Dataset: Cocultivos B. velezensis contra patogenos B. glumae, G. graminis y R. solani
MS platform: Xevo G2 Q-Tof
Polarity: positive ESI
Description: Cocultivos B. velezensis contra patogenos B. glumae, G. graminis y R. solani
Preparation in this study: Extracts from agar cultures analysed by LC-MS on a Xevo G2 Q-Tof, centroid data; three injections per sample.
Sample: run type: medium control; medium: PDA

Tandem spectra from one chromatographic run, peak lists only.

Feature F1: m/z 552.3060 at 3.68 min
196.0703 6
196.0813 9
258.1536 7
280.1376 19
281.1420 8
326.1429 35
327.1481 6
439.2217 100
440.2198 23
552.3058 11

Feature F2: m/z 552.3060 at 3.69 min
173.0653 5
196.0763 11
197.0803 5
264.1390 8
280.1371 16
282.1455 5
326.1414 21
393.2215 6
439.2222 100
440.2275 16

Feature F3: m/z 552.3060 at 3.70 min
173.0625 7
196.0781 9
267.1706 7
280.1360 23
282.1524 9
326.1409 27
422.2174 6
439.2289 100
440.2278 31
552.3079 18

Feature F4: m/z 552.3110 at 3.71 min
173.0652 4
196.0689 8
264.1367 11
280.1338 20
280.1577 5
326.1373 41
421.2123 4
439.2244 100
440.2239 18
552.3159 11

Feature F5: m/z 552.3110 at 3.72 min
196.0726 22
280.1362 16
281.1566 10
282.1448 15
326.1418 40
377.1879 11
439.2274 100
440.2236 16
441.2410 12
552.3083 22

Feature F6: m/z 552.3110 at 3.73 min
196.0746 22
264.1378 11
265.1546 8
280.1380 7
314.1635 11
326.1403 33
393.2131 11
421.2373 7
439.2220 100
440.2270 19

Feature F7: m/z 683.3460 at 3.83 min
251.1399 8
314.1185 14
360.1233 8
427.2074 10
428.2070 8
455.2003 9
473.2112 26
570.2614 100
571.2659 48
683.3470 50

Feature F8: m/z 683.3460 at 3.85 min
314.1169 9
316.1342 8
383.2143 7
427.2048 12
455.2005 9
473.2092 24
552.2408 14
570.2608 100
571.2689 22
683.3446 51

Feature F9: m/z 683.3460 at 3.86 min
251.1401 7
314.1208 11
427.2061 12
473.2080 41
474.2130 9
526.2758 10
552.2556 13
570.2642 100
571.2633 30
683.3491 54

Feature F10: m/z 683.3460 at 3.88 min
314.1231 17
427.2025 10
455.2018 10
473.2103 36
526.2797 12
552.2686 9
570.2638 100
571.2717 29
572.2695 8
683.3493 44

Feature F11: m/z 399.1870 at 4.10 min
117.0678 6
161.1378 5
178.0747 5
178.1210 5
195.1027 100
196.1101 6
260.9010 5
296.2955 41
297.3024 10
301.2234 8

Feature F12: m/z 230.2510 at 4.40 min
77.0400 20
95.0523 36
96.0559 8
105.0357 11
108.0244 9
123.0461 12
148.9083 6
151.0428 100
152.0475 18
204.0775 5

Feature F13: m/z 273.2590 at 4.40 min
85.1043 6
91.0562 8
95.0891 6
180.9231 9
212.2499 17
230.2502 100
231.2512 18
234.2182 5
255.2404 6
256.2358 6

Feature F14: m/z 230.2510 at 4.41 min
95.0539 9
105.0388 10
108.0244 6
109.0208 2
123.0453 11
124.0491 3
139.0538 4
148.0900 3
151.0422 100
152.0448 18

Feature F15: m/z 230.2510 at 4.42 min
77.0413 30
78.0462 3
95.0517 36
96.0566 3
105.0358 22
106.0396 5
108.0238 12
139.0569 3
151.0429 100
152.0437 16

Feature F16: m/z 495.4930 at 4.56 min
88.0792 5
140.1102 3
212.2430 7
254.1611 2
264.2452 3
266.2487 8
267.1099 2
284.2602 7
327.3080 3
495.4925 100

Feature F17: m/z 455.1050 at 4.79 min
145.0090 12
184.8517 9
200.8821 9
231.1131 10
269.0507 10
271.1528 100
272.1512 12
273.1498 24
409.1037 22
411.0990 22

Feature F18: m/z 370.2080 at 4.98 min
91.0563 50
132.0832 67
140.1465 95
141.0743 72
154.0688 25
167.0890 33
178.0806 44
210.1329 100
228.1344 24
229.1448 30

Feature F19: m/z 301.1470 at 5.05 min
91.0574 100
93.0722 19
105.0384 11
105.0749 20
117.0706 24
129.0745 15
131.0839 12
145.1103 13
200.9271 10
219.1106 33

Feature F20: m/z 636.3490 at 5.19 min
121.0998 6
240.2351 5
286.1274 6
287.1543 7
316.1841 7
419.2088 11
419.2408 5
465.2105 6
523.2830 6
636.3535 100

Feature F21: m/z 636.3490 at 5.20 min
116.0518 8
120.0867 10
159.1266 12
169.0843 7
204.1064 9
350.8288 11
419.7321 8
463.2397 8
551.3143 7
636.3552 100

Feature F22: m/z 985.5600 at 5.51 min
985.5592 100

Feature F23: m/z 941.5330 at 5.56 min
941.5269 100
941.6090 1

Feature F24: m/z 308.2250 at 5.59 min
156.9690 3
192.8711 4
198.2262 3
209.8781 100
210.8795 21
211.8755 3
227.8861 25
228.8958 3
250.9058 9
268.9210 4

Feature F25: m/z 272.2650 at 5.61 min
55.0584 4
85.1062 4
86.0613 5
87.0461 4
149.9206 3
212.2396 38
230.2507 100
231.2522 25
254.2491 14
265.7926 4

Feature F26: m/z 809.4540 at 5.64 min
199.0916 1
200.1044 1
287.1495 3
353.1562 1
375.1948 2
391.1995 1
394.1414 3
480.2571 1
804.9960 1
809.4503 100

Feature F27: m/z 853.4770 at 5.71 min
507.2809 1
853.4739 100

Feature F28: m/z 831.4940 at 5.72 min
103.0601 10
105.0730 100
110.9298 15
121.0670 10
131.0906 9
147.0867 15
225.1296 36
251.1462 14
269.1496 13
618.2877 8

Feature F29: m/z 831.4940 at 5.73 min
89.0625 35
105.0721 100
106.0765 9
121.0687 12
129.0724 8
133.0867 15
225.1254 7
225.1367 8
269.1554 9
275.2090 21

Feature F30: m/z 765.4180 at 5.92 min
171.0658 2
243.1180 2
257.1380 2
331.1736 2
419.2375 2
436.2430 2
509.1314 6
541.2354 2
581.2676 2
765.4259 100

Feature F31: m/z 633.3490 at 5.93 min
125.0588 4
127.0388 4
155.0797 4
156.0758 5
171.0635 5
199.1026 11
215.0959 6
287.1529 7
333.1894 6
633.3463 100

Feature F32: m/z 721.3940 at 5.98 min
156.0738 2
169.0858 2
171.0591 2
183.0981 2
200.1034 4
215.0947 2
243.1207 3
300.1061 2
406.4045 2
721.3972 100

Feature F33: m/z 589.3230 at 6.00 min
111.0434 12
112.0516 14
127.0390 18
142.0625 17
155.0707 7
171.0672 29
199.0932 8
226.1543 9
243.1265 10
589.3184 100

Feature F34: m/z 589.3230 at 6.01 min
111.0433 10
112.0482 13
127.0396 8
142.0595 9
155.0694 18
156.0724 18
171.0637 18
200.1031 11
493.7552 8
589.3176 100

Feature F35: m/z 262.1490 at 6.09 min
107.0848 6
133.9147 8
160.1159 7
186.0966 14
187.1038 10
203.1366 19
232.0986 15
246.1166 100
247.1203 35
262.1477 28

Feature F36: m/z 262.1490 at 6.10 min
147.0776 11
173.0946 9
186.0944 26
188.1119 12
202.1211 13
203.1360 23
232.1001 40
246.1170 100
246.1629 12
247.1256 48

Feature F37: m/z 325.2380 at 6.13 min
94.0037 2
121.1037 3
156.0892 3
198.9410 3
205.0946 4
207.8823 8
209.8783 100
210.8749 13
227.8871 25
241.2395 4

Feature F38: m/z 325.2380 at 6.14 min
140.1485 4
167.0723 3
207.8816 5
208.8757 3
209.8775 100
210.0534 3
210.8796 17
227.8855 28
245.9039 3
289.1971 3

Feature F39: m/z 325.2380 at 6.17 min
92.0587 11
179.9306 3
207.8831 14
209.8758 100
210.8803 8
225.8866 14
227.8890 25
245.8983 7
250.9964 4
298.7501 5

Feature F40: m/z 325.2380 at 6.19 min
179.9650 3
207.8179 3
209.8767 100
209.9231 4
210.8841 10
227.8887 26
236.0807 4
245.9008 9
250.9026 4
252.9377 6

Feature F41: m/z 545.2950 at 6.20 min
98.0417 5
127.0414 6
142.0617 6
149.0767 3
161.0851 3
206.0803 4
243.1151 5
291.1329 4
349.1704 4
545.2917 100

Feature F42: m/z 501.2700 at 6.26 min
87.0495 7
135.1232 10
156.0802 17
263.1109 22
288.1268 6
296.1733 7
396.1931 8
397.1804 7
407.6827 10
501.2696 100

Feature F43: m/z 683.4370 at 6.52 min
131.0934 2
214.1191 2
244.1216 3
419.2153 2
420.2203 2
435.2209 2
581.2715 3
597.3267 9
598.3338 3
683.4416 100

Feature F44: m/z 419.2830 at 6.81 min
112.0544 5
116.0583 7
119.0871 5
171.1410 5
210.1826 7
279.0945 6
314.1596 11
338.3537 11
374.3043 6
419.2852 100

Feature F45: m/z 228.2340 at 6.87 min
72.0476 100
95.0898 12
102.0941 26
103.0994 16
116.0982 14
116.1119 64
117.1005 25
130.1264 12
144.1465 14
149.0744 23

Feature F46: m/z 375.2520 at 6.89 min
91.0602 8
105.0766 7
127.0328 7
160.0763 7
171.0841 7
180.1380 12
186.0747 11
258.1434 7
358.2401 8
375.2570 100

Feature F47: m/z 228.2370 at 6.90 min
96.9669 5
100.0816 11
102.0921 12
108.0126 13
114.0944 11
116.1068 8
130.1284 10
132.8597 4
144.1468 4
228.2345 100

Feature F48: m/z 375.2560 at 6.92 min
95.0564 6
125.0044 12
141.0700 7
174.0593 11
216.1261 7
249.1257 10
272.1214 10
289.1424 16
372.2587 8
375.2587 100

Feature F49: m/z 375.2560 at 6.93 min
89.0661 6
124.9961 11
171.0847 21
184.0704 10
202.0798 9
212.0727 11
223.9612 8
289.1414 10
290.1438 7
375.2562 100

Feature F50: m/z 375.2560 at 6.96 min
93.0660 4
95.0517 9
111.0453 4
115.0572 4
127.0391 4
171.0755 8
201.0563 8
248.1008 7
249.1233 12
375.2582 100

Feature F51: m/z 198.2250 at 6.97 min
78.9876 8
113.9663 7
120.9602 12
121.9502 5
127.0399 6
138.9527 100
141.9503 6
156.9625 20
157.9648 8
180.9944 5

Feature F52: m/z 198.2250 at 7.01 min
72.9412 28
72.9897 7
89.9433 6
100.0787 6
116.0619 7
120.9388 6
120.9497 11
138.9525 100
156.9644 11
157.9648 7

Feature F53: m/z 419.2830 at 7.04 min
91.0569 9
144.0760 5
145.0677 4
171.0604 6
184.0712 4
202.9597 4
293.1424 12
333.1682 4
342.2814 4
419.2820 100

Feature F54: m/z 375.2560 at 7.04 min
69.0702 6
96.0792 6
105.0734 7
157.0604 10
171.0849 7
174.0547 6
187.0743 7
232.1113 11
276.8668 5
375.2581 100

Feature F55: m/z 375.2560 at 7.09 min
81.0719 4
91.0528 7
107.0867 12
182.1013 7
182.1227 5
187.0569 11
205.8747 7
210.1366 5
220.0411 7
375.2512 100

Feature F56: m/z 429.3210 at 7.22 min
116.0775 3
125.0570 4
130.0460 3
138.9918 4
195.1232 3
215.8648 3
225.0694 4
261.1399 4
340.2544 3
429.3256 100

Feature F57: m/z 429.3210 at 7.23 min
81.0739 5
93.0704 4
95.0892 4
161.0640 5
189.0661 4
280.2949 7
330.8237 18
332.8008 4
348.8229 12
429.3236 100

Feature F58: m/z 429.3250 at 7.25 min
81.0762 6
83.0914 5
116.0576 5
186.9693 22
261.1501 6
311.8132 12
326.1852 5
331.8342 7
411.3874 11
429.3214 100

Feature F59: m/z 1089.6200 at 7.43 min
214.1179 1
231.1233 1
375.2017 1
655.3655 1
1089.6185 100

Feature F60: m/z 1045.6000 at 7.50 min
199.0964 1
243.1241 1
331.1850 1
375.1970 1
507.2873 1
595.3398 1
611.3407 1
1045.5934 100

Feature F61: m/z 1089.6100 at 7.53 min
147.0590 1
170.0962 1
199.1039 1
287.1548 1
419.2258 1
639.3569 1
691.4622 1
1089.6216 100

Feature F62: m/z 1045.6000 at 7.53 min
184.1143 1
186.0966 1
199.0967 1
214.1197 1
287.1514 1
331.1753 1
435.2181 1
523.2709 1
596.3531 1
1045.5944 100

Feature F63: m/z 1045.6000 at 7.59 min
111.0439 1
171.0721 1
199.0982 1
243.1223 1
244.1172 1
271.1569 1
287.1464 1
419.2262 1
595.3345 1
1045.5959 100

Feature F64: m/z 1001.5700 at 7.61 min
199.0935 1
200.1096 1
243.1210 2
271.1517 1
331.1843 1
375.1990 2
419.2322 1
463.2467 1
551.3047 1
1001.5676 100

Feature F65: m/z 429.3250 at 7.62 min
82.0636 3
134.0907 3
138.9922 11
203.0573 7
204.1569 3
258.9097 3
315.8455 2
347.8216 2
370.0512 7
429.3221 100

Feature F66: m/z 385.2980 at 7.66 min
82.0719 4
125.0024 4
148.0642 3
184.0776 16
186.0827 3
187.0964 3
258.8997 5
269.8483 5
287.8358 5
385.2993 100

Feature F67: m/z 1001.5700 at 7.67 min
200.1073 1
214.1249 1
243.1239 1
287.1497 1
331.1808 1
463.2544 1
479.2567 1
567.3053 1
1001.5686 100

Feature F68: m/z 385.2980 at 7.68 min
83.0894 14
86.0999 10
91.0522 9
124.0780 7
125.0088 11
173.1479 7
184.0782 18
250.2654 10
329.8351 6
385.2954 100

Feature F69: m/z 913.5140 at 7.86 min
155.0692 1
170.0924 1
200.1022 2
271.1592 1
287.1500 1
375.2060 1
435.2368 1
463.2540 2
479.2499 1
913.5145 100

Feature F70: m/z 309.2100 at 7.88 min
135.0481 18
138.9564 9
161.0965 12
192.7982 7
209.8741 100
210.8707 10
210.9563 7
227.8873 25
252.8896 7
262.2265 6

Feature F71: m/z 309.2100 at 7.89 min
67.0572 17
107.0523 7
135.0452 18
161.1020 6
209.8777 100
209.9246 7
210.8722 6
211.8776 15
227.8832 37
268.9156 8

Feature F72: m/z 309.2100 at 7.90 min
77.0427 8
127.9518 9
135.0497 54
161.0982 17
203.9985 10
209.8769 100
210.8796 34
211.8783 15
227.8830 29
227.9741 13

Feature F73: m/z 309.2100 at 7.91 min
77.0424 12
105.0723 8
118.0743 11
135.0474 10
163.9606 10
209.8776 100
210.0047 19
210.8830 25
211.8757 9
227.8873 40

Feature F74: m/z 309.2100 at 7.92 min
132.9047 7
135.0473 42
149.1281 6
161.1004 20
173.1018 9
200.1095 21
208.1145 9
209.8772 100
227.8925 8
271.1438 7

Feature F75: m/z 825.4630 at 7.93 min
142.0603 2
155.0697 2
170.0933 2
199.0975 3
200.1037 2
243.1216 3
287.1494 4
375.2037 3
391.1959 2
825.4617 100

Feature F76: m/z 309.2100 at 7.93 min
62.9318 4
92.0277 4
121.1054 4
135.0473 5
161.0949 17
209.8780 100
210.0367 6
210.8773 36
211.8758 6
227.8915 24

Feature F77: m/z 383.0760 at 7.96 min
81.0696 11
82.0716 11
88.0255 100
105.0725 23
116.0573 85
119.0858 12
140.1520 12
181.9928 15
184.0734 10
234.0455 19

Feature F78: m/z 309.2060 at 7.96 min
83.0890 7
116.0735 5
135.0474 18
161.0992 55
193.8787 25
209.8786 100
210.8777 28
227.8850 26
245.8869 9
272.2997 9

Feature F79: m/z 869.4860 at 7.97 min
199.0935 3
200.1039 2
214.1216 3
271.1512 3
315.1780 4
331.1786 3
391.2018 3
392.1861 2
419.2323 4
869.4868 100

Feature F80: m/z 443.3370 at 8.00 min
83.0923 4
88.0219 3
113.8901 3
121.1066 3
159.0614 3
199.1665 3
206.0799 3
256.1462 3
298.0256 7
443.3377 100

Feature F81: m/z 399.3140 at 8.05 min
72.0498 10
88.0231 10
100.0831 29
111.0128 16
116.0555 35
129.0226 75
139.0049 36
185.0820 15
297.3032 11
399.3113 100

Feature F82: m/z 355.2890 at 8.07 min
59.9914 13
97.0997 13
98.1019 13
116.0544 30
140.1451 100
146.0069 16
172.1196 48
177.9797 28
234.0423 26
236.0427 17

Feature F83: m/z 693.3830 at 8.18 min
98.0377 5
112.0517 6
127.0373 4
142.0643 14
155.0719 10
156.0798 4
170.0918 4
171.0680 11
243.1248 8
693.3799 100

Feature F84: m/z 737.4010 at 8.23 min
111.0456 8
127.0406 15
155.0704 5
185.1288 11
186.0898 7
199.1003 7
303.1486 7
541.2651 5
562.4697 12
737.4071 100

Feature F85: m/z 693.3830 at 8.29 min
83.0146 4
112.0526 8
127.0384 6
142.0622 12
155.0725 6
171.0627 16
199.1008 5
243.1239 5
259.1192 9
693.3840 100

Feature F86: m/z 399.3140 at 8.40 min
69.0748 4
95.0831 3
125.0037 3
149.0257 5
166.0763 10
184.0775 4
205.0632 3
226.0149 7
281.0538 5
399.3115 100

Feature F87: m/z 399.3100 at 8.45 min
86.1019 11
91.0573 10
98.9880 5
125.0013 9
158.8796 6
182.1089 4
264.2678 4
283.2788 4
351.3059 7
399.3112 100

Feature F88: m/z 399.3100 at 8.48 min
82.0702 14
98.9904 8
109.1040 8
149.1441 9
213.1128 9
216.0188 11
235.0181 8
236.2459 7
264.2826 7
399.3102 100

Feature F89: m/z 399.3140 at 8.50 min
86.0975 4
125.0003 9
130.9781 14
166.0683 5
179.1842 7
184.0771 9
245.0804 5
264.2539 9
342.8097 5
399.3118 100

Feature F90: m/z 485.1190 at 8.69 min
132.0457 9
133.1087 6
159.0307 6
163.1307 8
199.9360 6
203.1516 26
219.1745 71
227.9585 33
386.1339 6
485.1184 100

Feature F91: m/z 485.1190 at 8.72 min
111.0288 3
132.0516 4
203.1502 10
219.1797 27
238.1659 3
381.1342 3
386.1401 4
399.1876 3
414.9168 3
485.1176 100

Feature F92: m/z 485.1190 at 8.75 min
98.0627 7
148.0284 6
185.1446 7
203.1423 6
219.1837 9
242.1418 5
298.7789 5
329.6864 15
428.0748 9
485.1197 100

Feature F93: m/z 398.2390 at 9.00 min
121.0317 10
149.0267 100
150.0302 8
224.0745 2
240.1055 12
252.0694 6
266.0847 8
267.0925 4
268.1000 3
296.1310 3

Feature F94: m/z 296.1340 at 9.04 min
115.0620 13
141.0729 19
152.0670 14
165.0735 13
197.0646 21
225.0603 21
226.0591 32
234.0546 21
252.0711 100
266.0871 12

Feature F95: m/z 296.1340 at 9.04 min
105.0358 27
115.0577 21
141.0734 47
197.0636 18
225.0564 66
225.0713 19
239.0634 23
248.0762 23
252.0691 100
267.0931 56

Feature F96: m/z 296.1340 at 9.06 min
141.0736 37
152.0661 21
197.0629 23
209.0679 38
225.0629 20
234.0603 23
235.0685 26
240.0744 28
252.0703 100
266.0841 57

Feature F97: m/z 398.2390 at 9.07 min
121.0312 10
149.0266 100
150.0303 8
224.0737 3
240.1059 13
252.0698 5
266.0856 8
267.0916 3
268.1002 4
296.1337 3

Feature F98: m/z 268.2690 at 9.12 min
77.0401 3
81.0753 4
86.0996 82
95.0894 4
112.0766 3
140.1099 9
156.1426 7
196.0547 5
226.0571 4
268.2677 100

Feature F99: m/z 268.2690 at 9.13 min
69.0731 5
84.0830 7
86.0988 100
87.1022 6
136.0602 2
140.1091 6
142.1260 5
148.0937 2
156.1423 2
268.2671 85

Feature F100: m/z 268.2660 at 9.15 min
84.0817 5
85.0856 2
86.0990 99
87.1014 3
112.0797 1
140.1085 4
142.1284 2
156.1414 3
170.1577 2
268.2686 100
